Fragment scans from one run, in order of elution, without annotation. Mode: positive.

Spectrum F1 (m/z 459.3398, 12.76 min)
109.101   10, 161.133   9, 164.080   15, 165.088   100, 166.090   15, 167.995   9, 194.095   8, 219.130   13, 231.133   11, 307.123   9
343.248   16, 385.311   10, 385.416   9, 413.329   10, 414.345   11, 415.296   9, 457.332   9, 459.346   9

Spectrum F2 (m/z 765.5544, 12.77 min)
125.094   13, 181.116   8, 215.176   10, 227.142   9, 243.209   10, 255.167   9, 309.255   31, 310.257   8, 337.248   30, 338.254   9
339.267   12, 355.259   100, 356.261   14, 357.271   69, 358.276   34, 373.270   24, 729.537   30, 730.539   8

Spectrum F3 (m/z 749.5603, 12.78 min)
121.099   6, 133.102   8, 147.116   9, 149.131   6, 155.088   7, 175.144   7, 203.175   9, 207.129   8, 243.206   9, 247.163   7
261.178   6, 321.263   7, 339.268   18, 357.273   100, 358.274   17, 462.114   6, 546.625   7, 713.570   8

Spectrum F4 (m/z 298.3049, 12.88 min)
102.090   11, 106.070   6, 121.042   6, 137.968   6, 149.097   6, 156.065   6, 169.076   6, 171.079   6, 171.111   7, 175.149   6
220.875   6, 230.146   7, 233.901   6, 235.902   7, 257.246   10, 275.267   7, 280.295   9, 298.305   100

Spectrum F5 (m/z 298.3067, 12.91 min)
48.922   12, 95.081   12, 96.091   11, 105.067   13, 123.115   11, 141.086   11, 173.090   11, 187.165   13, 187.873   14, 190.177   11
192.870   16, 212.886   13, 215.201   16, 216.875   11, 228.888   11, 233.894   12, 257.246   14, 298.306   100

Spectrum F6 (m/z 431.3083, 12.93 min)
81.100   7, 95.048   7, 109.099   10, 129.904   6, 137.096   18, 150.061   9, 151.072   49, 163.145   9, 165.090   100, 177.088   13
185.050   6, 187.141   7, 191.104   16, 205.118   15, 251.044   7, 345.235   8, 429.305   8, 431.304   6

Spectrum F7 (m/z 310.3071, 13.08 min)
95.044   14, 128.111   14, 132.015   16, 140.985   13, 142.139   16, 153.013   15, 154.064   16, 170.091   15, 176.000   14, 185.050   23
187.144   15, 209.043   14, 213.104   16, 214.045   15, 261.153   15, 264.068   14, 268.293   14, 310.306   100

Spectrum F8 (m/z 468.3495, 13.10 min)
104.090   10, 167.138   10, 186.063   10, 187.060   12, 189.016   11, 230.238   11, 237.182   9, 239.112   10, 305.275   12, 306.277   10
324.812   10, 339.175   19, 343.251   10, 368.059   12, 400.809   12, 421.221   9, 435.282   10, 468.352   100

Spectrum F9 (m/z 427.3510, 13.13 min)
128.977   7, 137.094   13, 144.990   8, 156.995   7, 159.003   9, 165.087   100, 166.091   18, 166.979   8, 172.965   7, 205.117   27
249.083   7, 287.086   8, 299.133   10, 303.136   8, 327.256   8, 406.860   7, 425.115   7, 425.350   12

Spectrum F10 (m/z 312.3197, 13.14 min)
91.058   8, 92.865   8, 98.961   7, 116.103   10, 133.968   7, 136.081   7, 138.979   8, 147.111   7, 158.153   12, 169.863   7
171.970   7, 196.063   9, 214.872   7, 233.213   8, 239.059   7, 264.721   9, 310.307   20, 312.320   100

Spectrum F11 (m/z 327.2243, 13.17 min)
95.100   9, 98.985   9, 102.088   9, 123.117   13, 132.990   9, 138.878   10, 141.124   9, 142.077   12, 178.169   9, 191.017   9
213.034   9, 228.893   13, 238.873   9, 243.875   13, 256.259   12, 261.881   12, 325.205   17, 327.227   100

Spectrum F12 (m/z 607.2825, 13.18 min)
309.128   2, 433.230   3, 460.218   2, 461.223   3, 473.230   3, 492.241   2, 505.214   2, 515.232   2, 519.227   2, 547.261   39
548.261   10, 549.267   2, 549.386   2, 575.255   3, 578.241   3, 579.290   4, 580.302   2, 607.283   100

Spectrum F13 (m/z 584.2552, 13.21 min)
221.147   4, 225.105   4, 227.114   5, 239.110   5, 269.100   5, 284.120   4, 286.126   18, 287.125   9, 288.137   7, 297.118   8
299.134   100, 299.172   6, 300.137   18, 301.153   7, 352.217   4, 481.253   4, 511.216   4, 584.248   6

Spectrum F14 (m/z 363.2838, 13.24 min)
109.063   12, 123.079   37, 131.080   6, 135.079   9, 137.097   7, 149.020   6, 173.128   7, 175.145   7, 179.140   100, 191.138   7
193.156   8, 223.091   7, 235.090   7, 275.193   7, 307.219   8, 307.249   9, 331.253   8, 363.281   47

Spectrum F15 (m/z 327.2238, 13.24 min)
107.047   11, 114.094   10, 122.076   10, 132.081   10, 136.077   10, 153.048   9, 159.135   15, 187.173   16, 196.013   10, 198.067   11
210.883   13, 228.890   10, 256.259   15, 257.294   10, 261.890   13, 285.274   17, 325.218   11, 327.225   100

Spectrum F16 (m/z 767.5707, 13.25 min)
135.113   3, 161.130   4, 215.174   3, 221.152   5, 247.163   4, 275.197   3, 321.254   3, 339.262   12, 357.274   100, 358.277   34
359.280   5

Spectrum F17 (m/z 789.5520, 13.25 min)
108.086   2, 124.083   2, 145.065   2, 161.116   2, 217.192   2, 279.229   4, 357.271   2, 358.273   3, 359.284   2, 397.267   8
398.267   2, 415.275   8, 416.279   2, 429.165   2, 434.292   2, 563.402   2, 770.603   2, 789.554   100

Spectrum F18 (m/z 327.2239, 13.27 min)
93.066   9, 124.087   8, 144.134   9, 149.024   9, 154.131   8, 154.838   9, 158.155   9, 178.169   8, 233.897   11, 234.259   9
240.167   10, 256.259   18, 285.272   11, 286.272   23, 292.898   9, 303.289   11, 325.209   12, 327.223   100

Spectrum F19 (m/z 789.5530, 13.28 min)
79.005   5, 166.083   5, 253.039   5, 274.950   5, 311.243   5, 357.279   6, 401.251   6, 415.275   10, 473.358   5, 498.196   5
499.084   5, 522.892   5, 564.859   5, 714.157   6, 722.046   5, 786.509   5, 787.544   11, 789.553   100

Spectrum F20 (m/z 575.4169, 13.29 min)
174.072   8, 201.125   9, 309.195   16, 323.223   8, 347.213   10, 349.230   16, 351.243   38, 352.246   9, 353.256   15, 405.766   8
443.963   10, 474.552   8, 490.775   9, 572.402   9, 573.253   8, 573.289   8, 573.404   84, 575.417   100

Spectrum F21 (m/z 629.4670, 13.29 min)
125.119   13, 165.119   11, 193.107   17, 243.152   13, 244.123   12, 261.149   16, 303.185   12, 316.302   11, 335.255   12, 337.229   11
557.692   11, 610.543   11, 613.471   13, 620.866   11, 627.306   12, 627.365   16, 627.447   67, 629.464   100

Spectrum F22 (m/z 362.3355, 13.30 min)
61.092   11, 80.065   10, 97.103   18, 105.065   10, 107.084   10, 109.066   12, 109.101   9, 152.006   10, 163.116   10, 179.138   21
180.165   10, 207.097   18, 238.244   12, 255.137   14, 258.194   10, 331.250   13, 342.724   11, 362.336   100

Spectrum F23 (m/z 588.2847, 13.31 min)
288.141   30, 289.146   4, 299.134   13, 300.137   4, 301.150   100, 302.153   20, 588.281   6

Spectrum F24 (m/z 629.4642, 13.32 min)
207.133   13, 227.134   14, 247.126   13, 257.153   14, 279.218   13, 302.089   13, 333.108   13, 337.223   17, 343.089   14, 415.288   13
523.961   12, 608.830   13, 612.454   24, 625.484   13, 625.705   13, 627.446   67, 627.514   15, 629.466   100

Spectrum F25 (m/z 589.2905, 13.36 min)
227.116   4, 273.159   5, 288.142   35, 289.146   7, 299.134   9, 301.149   100, 302.152   25, 303.160   3, 334.223   3, 515.262   4
587.419   5

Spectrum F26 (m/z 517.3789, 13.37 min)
126.037   10, 138.972   9, 181.161   11, 203.097   10, 209.792   9, 214.057   9, 217.157   9, 235.133   8, 235.163   9, 245.118   8
297.118   10, 359.997   9, 377.222   8, 391.068   8, 391.280   8, 418.978   10, 486.426   9, 517.378   100

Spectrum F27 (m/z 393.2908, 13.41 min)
47.056   4, 96.954   4, 109.103   4, 121.026   6, 149.021   100, 149.131   4, 150.023   12, 167.029   8, 195.060   6, 200.033   4
229.137   4, 236.996   4, 243.165   4, 275.268   4, 281.168   7, 283.209   4, 379.322   4, 393.292   22

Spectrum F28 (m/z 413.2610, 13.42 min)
135.063   11, 161.141   11, 171.004   20, 189.012   26, 190.015   20, 194.040   11, 226.213   13, 228.259   11, 245.142   11, 284.271   12
301.137   40, 302.136   19, 319.143   12, 355.319   11, 410.475   21, 411.354   18, 411.476   11, 413.261   100

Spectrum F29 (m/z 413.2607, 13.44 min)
107.082   10, 119.084   9, 149.130   9, 152.851   10, 162.904   10, 171.003   24, 174.089   9, 175.094   8, 189.010   34, 224.044   8
245.112   8, 247.161   10, 273.000   9, 301.137   60, 303.189   9, 371.190   10, 395.308   9, 413.260   100

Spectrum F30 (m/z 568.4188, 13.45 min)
119.084   53, 133.099   100, 145.098   99, 157.098   81, 159.115   91, 171.112   54, 173.129   63, 175.144   50, 183.114   65, 186.134   50
191.137   47, 195.113   53, 196.126   51, 197.129   63, 201.161   49, 209.130   67, 211.143   67, 338.255   54

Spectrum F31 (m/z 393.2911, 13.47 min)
91.107   3, 126.084   4, 149.021   100, 150.024   10, 174.985   5, 197.072   4, 207.069   3, 223.055   4, 253.156   4, 266.140   4
267.170   4, 278.897   4, 280.310   4, 281.167   5, 349.188   5, 349.232   4, 391.270   6, 393.294   11

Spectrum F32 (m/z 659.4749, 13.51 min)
177.111   10, 199.126   12, 223.132   10, 263.229   13, 275.156   11, 278.214   10, 284.803   10, 291.179   11, 331.216   12, 352.161   11
361.196   11, 365.227   15, 367.191   10, 444.387   12, 602.603   10, 656.462   11, 657.455   26, 659.479   100

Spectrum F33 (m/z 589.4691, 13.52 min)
149.131   18, 156.947   17, 165.017   16, 195.135   15, 282.210   15, 293.180   15, 319.226   15, 359.250   16, 370.263   15, 373.256   16
383.070   15, 399.104   15, 401.402   17, 457.348   15, 466.460   17, 506.260   15, 587.414   28, 589.470   100

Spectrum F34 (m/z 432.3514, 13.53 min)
90.087   12, 135.078   15, 145.095   12, 149.019   17, 149.098   13, 150.069   13, 151.071   84, 152.077   29, 161.088   13, 164.080   23
176.082   17, 179.078   13, 187.149   12, 189.088   12, 191.103   100, 192.115   18, 205.112   18, 417.143   13

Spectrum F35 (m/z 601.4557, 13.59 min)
74.038   7, 113.056   6, 135.114   6, 158.090   6, 168.039   5, 219.218   5, 237.109   6, 307.231   6, 311.236   6, 353.263   10
363.972   5, 411.263   6, 415.369   5, 480.136   8, 517.987   5, 599.414   11, 599.484   9, 601.455   100

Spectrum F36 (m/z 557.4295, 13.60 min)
97.064   4, 155.048   4, 158.115   5, 179.027   4, 187.048   6, 194.103   4, 216.118   4, 226.796   4, 265.074   4, 325.210   4
381.135   4, 449.711   4, 466.378   5, 481.136   4, 493.770   4, 524.271   4, 555.387   8, 557.429   100

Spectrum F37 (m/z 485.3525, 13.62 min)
109.098   10, 123.115   9, 137.059   14, 162.053   19, 167.146   9, 185.129   11, 187.147   10, 213.142   10, 233.120   9, 259.166   10
291.267   10, 401.917   11, 419.373   10, 444.224   10, 482.153   13, 483.078   10, 483.337   51, 485.355   100

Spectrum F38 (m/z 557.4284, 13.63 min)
45.060   5, 99.092   5, 136.110   5, 149.136   5, 161.088   6, 170.125   5, 184.888   7, 239.986   6, 262.140   6, 279.229   5
312.146   5, 315.141   5, 346.215   5, 385.256   6, 463.794   5, 465.825   5, 555.401   6, 557.429   100

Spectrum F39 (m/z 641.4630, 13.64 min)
92.978   11, 157.132   11, 163.105   17, 178.177   11, 183.063   11, 241.979   11, 302.117   11, 317.168   17, 330.213   14, 331.219   14
332.224   11, 350.237   15, 376.308   11, 415.333   11, 472.179   11, 638.550   16, 639.444   24, 641.467   100

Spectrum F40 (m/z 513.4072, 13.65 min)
110.108   3, 119.080   2, 126.084   3, 151.106   2, 159.084   2, 175.076   2, 184.092   2, 226.156   2, 227.041   2, 256.256   3
256.278   2, 257.278   3, 283.266   2, 369.278   2, 390.102   3, 419.361   2, 475.871   3, 513.407   100

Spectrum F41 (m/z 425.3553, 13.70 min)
98.965   4, 109.103   6, 120.981   4, 128.982   3, 131.001   4, 153.018   5, 173.004   5, 184.173   4, 184.883   5, 186.973   4
187.020   3, 189.007   6, 190.995   5, 213.020   3, 308.089   3, 359.202   7, 405.207   4, 425.354   100

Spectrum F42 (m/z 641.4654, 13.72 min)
137.092   17, 151.077   13, 153.099   13, 189.022   12, 233.226   15, 235.121   11, 252.869   12, 259.169   15, 306.159   14, 346.206   14
348.212   15, 350.234   21, 391.367   11, 484.359   12, 639.383   12, 639.455   36, 639.791   12, 641.467   100

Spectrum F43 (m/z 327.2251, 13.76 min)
113.020   7, 152.046   7, 202.868   11, 207.060   6, 210.879   6, 215.887   6, 220.865   10, 222.104   6, 222.886   6, 223.857   11
233.888   7, 279.914   7, 284.294   7, 308.124   7, 308.222   6, 310.130   7, 325.203   19, 327.224   100

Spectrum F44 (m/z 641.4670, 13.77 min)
134.109   10, 205.117   8, 233.171   9, 239.137   8, 248.980   8, 261.136   12, 277.134   13, 315.234   8, 327.221   8, 333.210   9
345.321   9, 348.241   10, 404.175   9, 452.173   8, 505.170   10, 639.406   10, 639.455   13, 641.468   100

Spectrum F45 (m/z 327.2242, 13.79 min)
111.057   10, 118.962   13, 131.080   10, 158.994   9, 177.096   9, 210.880   13, 212.870   9, 215.886   15, 233.898   18, 235.898   15
243.879   18, 244.881   14, 254.991   11, 261.894   10, 281.250   9, 284.287   13, 325.207   11, 327.225   100

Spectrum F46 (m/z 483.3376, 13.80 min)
101.070   10, 109.099   10, 154.082   10, 161.093   11, 225.102   11, 255.165   10, 259.973   10, 285.025   10, 301.109   10, 327.210   13
353.080   15, 371.316   13, 440.349   10, 440.453   10, 441.295   12, 481.259   32, 481.353   16, 483.335   100

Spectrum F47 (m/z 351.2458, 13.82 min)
102.087   14, 120.939   19, 123.117   20, 135.116   17, 152.073   16, 153.089   16, 161.096   16, 165.976   15, 167.851   16, 178.132   16
181.111   24, 256.266   17, 280.160   15, 284.288   100, 285.056   14, 287.233   20, 308.145   17, 349.180   35

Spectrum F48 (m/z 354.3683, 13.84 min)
95.089   3, 106.992   3, 109.869   4, 124.087   3, 133.100   3, 138.970   4, 158.154   5, 169.866   3, 179.107   3, 186.134   3
228.227   3, 242.254   4, 284.290   38, 285.295   9, 341.879   3, 348.924   3, 352.393   3, 354.368   100

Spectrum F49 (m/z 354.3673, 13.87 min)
102.094   6, 109.101   7, 116.107   6, 135.112   7, 137.136   8, 142.118   6, 161.139   6, 179.041   7, 218.157   7, 249.171   6
255.127   6, 255.861   6, 279.213   6, 284.287   69, 284.340   7, 285.331   7, 309.895   7, 354.367   100

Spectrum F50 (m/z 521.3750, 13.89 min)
109.973   11, 147.997   11, 152.991   12, 181.031   10, 190.900   16, 203.986   10, 205.037   10, 225.107   78, 226.109   12, 291.231   12
316.110   11, 320.262   11, 335.245   10, 352.233   11, 361.837   10, 381.334   10, 431.245   10, 521.376   100

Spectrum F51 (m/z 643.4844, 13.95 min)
137.102   10, 138.062   9, 207.035   9, 207.128   9, 209.110   9, 265.146   9, 275.201   9, 346.212   16, 348.218   14, 349.188   11
350.246   13, 443.299   9, 462.345   9, 557.709   9, 640.932   9, 641.464   46, 641.572   10, 643.482   100

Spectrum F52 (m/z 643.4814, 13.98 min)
119.082   15, 190.946   14, 194.123   13, 199.093   17, 207.133   14, 220.176   14, 277.208   16, 313.194   15, 333.231   17, 349.300   13
351.242   16, 369.806   12, 482.294   13, 528.706   16, 640.451   21, 641.468   59, 641.931   15, 643.484   100

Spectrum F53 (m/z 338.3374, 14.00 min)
52.069   9, 105.070   10, 109.097   9, 128.989   9, 138.062   8, 139.115   12, 142.078   10, 142.119   9, 143.079   9, 156.133   9
234.104   10, 239.128   9, 244.879   8, 281.170   8, 284.292   9, 296.279   8, 310.039   11, 338.335   100

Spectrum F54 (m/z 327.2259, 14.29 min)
104.062   10, 118.969   11, 153.075   10, 158.959   14, 215.883   17, 216.891   20, 220.864   13, 230.859   13, 231.091   11, 233.898   19
238.875   16, 261.882   11, 264.875   10, 271.161   11, 309.001   10, 325.118   11, 325.213   14, 327.224   100

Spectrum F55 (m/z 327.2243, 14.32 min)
115.963   18, 119.955   8, 124.090   9, 158.967   9, 160.849   8, 184.991   9, 190.117   8, 215.132   9, 215.887   10, 220.870   12
233.901   9, 256.893   8, 257.202   8, 261.892   9, 280.184   8, 284.115   9, 325.211   20, 327.224   100

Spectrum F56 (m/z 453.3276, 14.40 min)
115.156   3, 187.033   100, 188.037   13, 205.047   4, 453.328   21

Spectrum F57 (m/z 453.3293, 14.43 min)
130.156   8, 182.790   11, 187.035   100, 188.038   28, 201.227   8, 209.249   11, 216.072   10, 219.136   12, 235.805   8, 240.239   8
244.137   9, 283.173   11, 379.939   9, 389.302   9, 406.333   8, 450.354   9, 450.411   9, 453.327   15

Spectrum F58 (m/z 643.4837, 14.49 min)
123.089   15, 184.066   11, 201.163   9, 243.228   11, 249.128   10, 256.964   10, 288.159   13, 309.214   10, 327.686   9, 409.775   10
475.101   11, 478.182   10, 541.383   10, 545.493   10, 596.391   9, 610.311   9, 641.473   26, 643.488   100

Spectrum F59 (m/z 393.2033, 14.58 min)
135.101   11, 150.023   11, 153.023   10, 158.991   12, 160.985   11, 173.031   9, 179.030   12, 181.046   15, 184.986   15, 187.027   10
195.013   10, 270.075   10, 324.301   9, 327.088   10, 345.753   10, 350.227   10, 391.214   13, 393.202   100

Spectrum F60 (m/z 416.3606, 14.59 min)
87.886   5, 107.048   6, 122.075   4, 123.081   4, 131.086   4, 150.065   26, 150.090   5, 151.074   100, 152.079   7, 153.051   7
159.111   5, 164.082   8, 173.099   4, 177.091   8, 191.104   29, 205.121   5, 344.155   5, 416.361   27

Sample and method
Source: Homo sapiens
Instrument: maXis
Study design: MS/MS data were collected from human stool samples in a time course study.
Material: stool
Method: maXis instrument, MS/MS
Project: Human Stool Study from Human Stool
